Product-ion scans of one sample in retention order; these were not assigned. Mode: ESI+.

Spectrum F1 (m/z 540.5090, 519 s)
184.1684   13;
185.1694   1;
326.3031   1;
357.3443   1;
540.5081   100

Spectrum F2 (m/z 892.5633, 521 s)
93.0678   27;
95.0846   60;
109.0986   48;
125.0932   28;
135.1131   34;
139.1115   43;
147.1159   42;
149.1353   35;
155.1047   41;
163.1103   28;
173.1268   45;
229.1429   100;
241.1407   62;
259.2035   27;
261.2238   30;
267.1554   28;
277.2093   38;
335.2535   42;
337.2637   30;
383.2377   34;
627.4556   26;
892.5607   34

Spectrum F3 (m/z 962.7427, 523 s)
109.0992   7;
147.1148   2;
161.1304   2;
175.1465   3;
191.1447   2;
193.1580   4;
205.1574   2;
217.1944   3;
221.1521   2;
357.2788   2;
379.2955   2;
397.3062   2;
403.3364   2;
421.3466   15;
422.3443   4;
437.3412   4;
439.3547   100;
440.3582   23;
455.3492   21;
456.3518   5;
473.3579   2;
490.3851   2

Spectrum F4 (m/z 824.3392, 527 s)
148.0748   26;
149.0777   1;
265.0933   1;
283.1068   100;
284.1097   11;
325.1169   1;
402.1449   2;
420.1545   6;
824.3389   17

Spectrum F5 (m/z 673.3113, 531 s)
105.0311   5;
120.0436   23;
149.0953   3;
173.0948   12;
201.0891   4;
211.1107   3;
224.0683   18;
225.1254   8;
239.1394   5;
242.0791   25;
243.0910   3;
253.1193   16;
267.1720   22;
277.1547   9;
295.1673   100;
296.1682   13;
313.1776   96;
314.1822   10;
337.1765   7;
355.1885   37;
356.1897   6;
415.2067   7

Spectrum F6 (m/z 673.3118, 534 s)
105.0323   7;
120.0436   20;
173.0942   10;
201.0892   8;
224.0695   19;
225.1275   6;
239.0813   6;
239.1399   5;
240.0841   4;
242.0817   23;
253.1219   17;
267.1730   22;
268.1778   4;
277.1585   12;
295.1678   100;
296.1723   14;
313.1776   95;
314.1809   10;
337.1770   8;
355.1882   40;
356.1927   5;
415.2088   7

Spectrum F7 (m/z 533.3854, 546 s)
109.0988   51;
119.0836   30;
121.0992   37;
123.0791   34;
135.1152   51;
155.0699   35;
161.1299   29;
181.1207   39;
189.1637   38;
191.1767   46;
201.1648   42;
277.1660   32;
295.1670   100;
313.1775   37;
397.3039   64;
439.3461   40;
455.3501   36;
457.3376   29;
481.3612   43;
482.3712   44;
498.3692   36;
499.3640   34

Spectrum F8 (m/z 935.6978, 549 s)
83.0503   6;
109.1011   6;
125.0954   10;
133.0987   6;
147.1145   7;
159.1159   11;
173.1318   6;
185.1288   6;
253.1918   8;
271.2029   6;
293.2234   6;
345.2560   7;
351.2675   7;
363.2661   29;
379.2961   12;
381.2752   20;
397.3112   8;
407.3298   14;
425.3372   10;
441.3349   100;
442.3375   18;
477.3568   24

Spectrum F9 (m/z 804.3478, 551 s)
134.0587   14;
148.0733   2;
160.0747   5;
277.0942   3;
277.1585   2;
281.0915   14;
295.1062   100;
295.1499   6;
295.1622   5;
296.1084   11;
299.1002   4;
313.1787   8;
314.1820   1;
355.1922   1;
414.1435   9;
432.1535   93;
432.2303   3;
433.1570   17;
434.1623   2;
469.3320   1;
744.3151   4;
745.3165   1

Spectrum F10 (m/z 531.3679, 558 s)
109.1011   21;
121.1009   14;
133.0983   9;
135.1169   9;
159.1155   13;
161.1329   8;
163.1470   15;
179.0703   14;
189.1622   76;
190.1669   9;
215.1793   9;
271.2409   56;
305.2452   100;
306.2466   8;
419.3316   11;
435.3317   10;
437.3444   11;
453.3389   10;
479.3438   10;
497.3572   31;
513.3494   13;
531.3658   85

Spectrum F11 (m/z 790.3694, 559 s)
120.0759   1;
148.0748   100;
149.0798   5;
269.1879   4;
279.1767   2;
283.1053   4;
297.1229   3;
297.1827   2;
416.1609   10;
417.1675   1;
434.1680   33;
434.2272   2;
435.1719   5;
712.3389   2;
730.3497   5;
731.3556   2;
772.3737   3;
790.3705   53

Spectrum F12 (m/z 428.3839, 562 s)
93.0682   9;
97.0614   8;
109.0988   10;
123.1159   9;
135.1131   9;
149.1324   8;
161.1306   9;
173.1335   14;
203.1380   7;
281.1865   17;
285.1943   10;
289.1916   14;
289.2223   10;
377.3138   7;
393.2767   7;
393.3082   22;
395.3318   100;
397.3154   10;
409.3069   7;
410.3554   11;
411.3239   63;
412.2991   9

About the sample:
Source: Euphorbia milii
Acquired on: Maxis II q-TOF
Preparation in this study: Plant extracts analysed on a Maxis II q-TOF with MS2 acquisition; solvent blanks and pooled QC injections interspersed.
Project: Various plant parts
Keywords: Euphorbia, LC-MS
